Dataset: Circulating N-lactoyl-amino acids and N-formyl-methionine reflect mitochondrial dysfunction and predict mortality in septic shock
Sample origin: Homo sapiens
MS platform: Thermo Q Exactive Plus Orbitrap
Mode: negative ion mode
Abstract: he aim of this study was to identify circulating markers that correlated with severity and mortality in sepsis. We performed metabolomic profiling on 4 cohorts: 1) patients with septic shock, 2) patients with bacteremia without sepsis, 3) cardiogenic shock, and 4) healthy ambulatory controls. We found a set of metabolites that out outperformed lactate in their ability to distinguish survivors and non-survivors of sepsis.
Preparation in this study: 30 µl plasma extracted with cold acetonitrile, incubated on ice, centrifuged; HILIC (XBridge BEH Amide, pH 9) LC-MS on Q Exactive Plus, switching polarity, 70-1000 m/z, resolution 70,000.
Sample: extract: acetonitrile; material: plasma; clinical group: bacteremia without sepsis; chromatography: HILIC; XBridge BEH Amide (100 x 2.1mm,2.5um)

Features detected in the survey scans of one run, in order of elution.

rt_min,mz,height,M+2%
14.69,312.899,6.4e4,-
14.69,287.911,5.1e4,-
14.69,255.960,3.5e4,-
14.69,374.895,3.0e4,-
14.71,374.328,6.0e4,-
14.71,172.964,5.3e4,-
14.71,376.307,2.6e4,-
14.71,222.030,2.3e4,-
14.73,155.947,1.2e5,-
14.75,396.865,5.0e4,-
14.75,395.993,2.2e4,-
14.77,178.984,5.5e4,-
14.77,175.954,3.4e4,-
14.77,130.974,3.0e4,-
14.79,136.936,4.1e4,-
14.82,167.021,2.2e5,-
14.82,256.961,2.0e5,-
14.82,197.994,1.4e5,-
14.82,74.025,6.4e4,-
14.82,419.901,4.0e4,-
14.82,178.072,2.4e4,-
14.82,258.958,2.3e4,-
14.84,174.955,6.0e5,-
14.84,310.902,5.2e5,-
14.84,254.961,3.4e5,-
14.84,370.869,9.7e4,-
14.84,172.950,6.8e4,-
14.84,314.928,6.6e4,-
14.84,278.997,5.3e4,-
14.84,316.982,4.4e4,-
14.84,246.958,3.7e4,-
14.84,500.905,2.6e4,-
14.86,286.912,3.2e5,-
14.86,198.991,9.7e4,-
14.86,311.902,9.5e4,-
14.86,348.935,6.7e4,-
14.86,364.889,5.4e4,-
14.86,294.888,4.5e4,-
14.86,417.905,3.9e4,-
14.86,474.842,3.2e4,-
